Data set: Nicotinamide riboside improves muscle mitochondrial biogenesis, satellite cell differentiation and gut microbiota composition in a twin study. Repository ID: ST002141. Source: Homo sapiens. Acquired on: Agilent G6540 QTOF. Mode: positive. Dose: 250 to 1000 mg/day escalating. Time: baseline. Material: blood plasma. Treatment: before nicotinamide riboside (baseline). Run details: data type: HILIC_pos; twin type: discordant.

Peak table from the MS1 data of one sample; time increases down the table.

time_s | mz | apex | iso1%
306 | 337.142 | 4.9e2 | -
306 | 409.369 | 4.9e2 | -
307 | 391.281 | 1.5e3 | 37
307 | 55.054 | 1.2e3 | -
307 | 222.111 | 9.6e2 | -
307 | 537.535 | 8.1e2 | -
307 | 212.140 | 6.8e2 | -
307 | 644.491 | 4.6e2 | -
307 | 196.023 | 4.2e2 | -
307 | 359.123 | 2.1e3 | -
307 | 288.287 | 9.0e2 | -
307 | 60.080 | 8.5e2 | -
307 | 425.366 | 4.7e2 | -
307 | 381.338 | 4.7e2 | -
307 | 289.071 | 4.6e2 | -
308 | 323.216 | 2.1e3 | -
308 | 296.009 | 8.9e2 | -
308 | 386.125 | 7.8e2 | -
308 | 103.039 | 7.6e2 | -
308 | 128.081 | 6.7e2 | -
308 | 334.133 | 4.4e2 | -
309 | 154.026 | 1.5e3 | -
309 | 288.086 | 6.7e2 | -
309 | 501.197 | 6.6e2 | -
309 | 600.465 | 6.4e2 | -
309 | 160.108 | 1.2e3 | -
309 | 380.337 | 1.0e3 | -
309 | 237.231 | 6.4e2 | -
309 | 266.174 | 5.2e2 | -
309 | 256.174 | 4.8e2 | -
309 | 360.125 | 4.7e2 | -
310 | 156.114 | 6.1e2 | -
310 | 344.227 | 4.7e2 | -
310 | 311.312 | 4.1e2 | -
310 | 241.157 | 1.1e3 | -
311 | 161.128 | 1.6e3 | -
311 | 173.094 | 5.8e2 | -
311 | 392.290 | 5.1e2 | -
311 | 513.416 | 5.0e2 | -
311 | 384.346 | 4.9e2 | -
311 | 171.148 | 4.3e2 | -
312 | 707.491 | 5.7e2 | -
312 | 453.400 | 5.4e2 | -
312 | 250.177 | 7.8e2 | -
312 | 272.232 | 5.3e2 | -
312 | 244.190 | 4.3e2 | -
313 | 237.171 | 9.8e2 | -
314 | 195.184 | 5.8e2 | -
314 | 227.175 | 7.8e2 | -
314 | 226.157 | 7.7e2 | -
314 | 139.051 | 5.0e2 | -
314 | 497.419 | 4.6e2 | -
314 | 571.456 | 4.2e2 | -
315 | 245.158 | 5.7e2 | -
315 | 152.073 | 4.3e2 | -
315 | 322.285 | 4.5e2 | -
315 | 333.297 | 4.1e2 | -
316 | 568.467 | 6.7e2 | -
316 | 394.164 | 5.2e2 | -
316 | 157.133 | 4.6e2 | -
316 | 209.138 | 4.5e2 | -
317 | 658.506 | 6.6e2 | -
317 | 220.031 | 6.5e2 | -
317 | 385.119 | 9.2e2 | -
317 | 527.432 | 7.0e2 | -
317 | 199.130 | 6.1e2 | -
317 | 548.490 | 5.1e2 | -
318 | 300.201 | 5.4e2 | -
318 | 289.070 | 5.2e2 | -
318 | 223.117 | 4.5e2 | -
318 | 198.127 | 2.0e3 | -
318 | 79.990 | 8.8e2 | -
318 | 208.135 | 7.5e2 | -
318 | 336.316 | 6.6e2 | -
318 | 330.100 | 6.1e2 | -
318 | 600.473 | 5.7e2 | 55
318 | 315.086 | 4.4e2 | -
318 | 141.065 | 4.1e2 | -
319 | 416.146 | 9.1e2 | -
319 | 446.137 | 7.9e2 | -
319 | 223.153 | 6.3e2 | -
319 | 401.135 | 5.6e2 | -
319 | 408.179 | 5.3e2 | -
319 | 263.053 | 4.1e2 | -
320 | 123.045 | 1.9e3 | -
320 | 599.232 | 1.2e3 | 55
320 | 730.520 | 1.2e3 | -
320 | 295.212 | 9.8e2 | -
320 | 119.050 | 9.6e2 | -
320 | 147.044 | 9.2e2 | -
320 | 227.172 | 8.2e2 | -
320 | 472.169 | 7.7e2 | -
320 | 670.271 | 5.9e2 | -
320 | 474.186 | 5.8e2 | -
320 | 407.335 | 4.8e2 | -
320 | 794.648 | 4.4e2 | -
320 | 221.096 | 1.2e3 | -
320 | 251.185 | 1.1e3 | -
320 | 572.232 | 6.7e2 | -
320 | 334.137 | 6.0e2 | -
320 | 528.195 | 5.9e2 | -
320 | 243.076 | 5.9e2 | -
320 | 337.142 | 5.6e2 | -
320 | 115.088 | 5.1e2 | -
320 | 478.226 | 5.0e2 | -
320 | 453.396 | 4.7e2 | -
320 | 407.329 | 4.1e2 | -
321 | 224.095 | 1.4e3 | -
321 | 686.437 | 5.8e2 | -
321 | 198.157 | 4.8e2 | -
321 | 166.087 | 4.7e2 | -
321 | 375.098 | 4.6e2 | -
321 | 212.174 | 4.5e2 | -
321 | 387.125 | 4.5e2 | -
321 | 473.174 | 4.2e2 | -
321 | 132.102 | 2.1e3 | -
321 | 283.174 | 4.3e2 | -
322 | 276.143 | 1.8e3 | -
322 | 457.160 | 6.1e2 | -
322 | 210.160 | 5.3e2 | -
322 | 383.392 | 5.3e2 | -
322 | 211.067 | 4.6e2 | -
323 | 386.123 | 1.2e3 | -
323 | 367.139 | 5.9e2 | -
323 | 155.081 | 5.5e2 | -
323 | 225.133 | 5.5e2 | -
323 | 751.561 | 4.9e2 | -
323 | 80.948 | 8.3e2 | -
323 | 754.616 | 7.3e2 | -
323 | 148.096 | 6.2e2 | -
323 | 281.198 | 4.2e2 | -
324 | 406.328 | 1.0e3 | -
324 | 378.327 | 7.6e2 | -
324 | 141.958 | 7.2e2 | -
324 | 242.222 | 5.2e2 | -
324 | 332.113 | 5.1e2 | -
324 | 252.157 | 4.7e2 | -
324 | 244.078 | 4.6e2 | -
324 | 569.380 | 4.5e2 | -
324 | 244.190 | 4.4e2 | -
324 | 240.097 | 4.3e2 | -
325 | 361.136 | 4.3e2 | -
325 | 140.068 | 1.2e3 | -
325 | 781.636 | 8.6e2 | -
325 | 226.157 | 7.7e2 | -
325 | 142.097 | 7.7e2 | -
325 | 569.452 | 6.1e2 | -
325 | 469.393 | 4.3e2 | -
326 | 222.112 | 1.2e3 | -
326 | 295.211 | 9.6e2 | -
326 | 516.387 | 8.9e2 | -
326 | 414.267 | 7.4e2 | -
326 | 330.097 | 6.9e2 | -
326 | 105.074 | 5.7e2 | -
326 | 117.071 | 5.2e2 | -
326 | 472.172 | 5.0e2 | -
326 | 65.019 | 4.6e2 | -
326 | 180.087 | 1.9e3 | -
326 | 145.985 | 1.3e3 | -
326 | 220.030 | 1.3e3 | -
326 | 237.169 | 1.2e3 | -
326 | 288.087 | 7.4e2 | -
326 | 289.073 | 6.8e2 | -
326 | 163.059 | 5.4e2 | -
326 | 557.442 | 4.3e2 | -
327 | 391.101 | 1.6e3 | -
327 | 188.102 | 9.9e2 | -
327 | 527.431 | 6.1e2 | -
327 | 444.241 | 5.5e2 | -
327 | 390.102 | 4.4e2 | -
328 | 452.394 | 1.4e3 | -
328 | 167.013 | 8.0e2 | -
328 | 532.292 | 4.6e2 | -
328 | 152.071 | 8.8e2 | -
328 | 199.102 | 7.0e2 | -
328 | 662.499 | 5.9e2 | -
328 | 362.327 | 5.5e2 | -
328 | 178.122 | 5.2e2 | -
328 | 450.317 | 5.0e2 | -
329 | 265.114 | 6.6e2 | -
329 | 548.490 | 6.2e2 | -
329 | 628.496 | 5.8e2 | -
329 | 226.127 | 4.3e2 | -
329 | 570.456 | 1.5e3 | 42
329 | 138.058 | 1.3e3 | -
329 | 750.560 | 1.2e3 | -
329 | 309.224 | 1.0e3 | -
329 | 685.433 | 8.1e2 | -
329 | 227.175 | 7.7e2 | -
329 | 754.617 | 5.6e2 | -
329 | 755.618 | 4.3e2 | -
330 | 221.025 | 1.7e3 | -
330 | 265.022 | 1.1e3 | -
330 | 145.096 | 1.1e3 | -
330 | 584.470 | 7.4e2 | -
330 | 239.148 | 6.8e2 | -
330 | 225.128 | 5.8e2 | -
330 | 569.377 | 4.7e2 | -
330 | 145.050 | 4.5e2 | -
331 | 780.633 | 1.9e3 | -
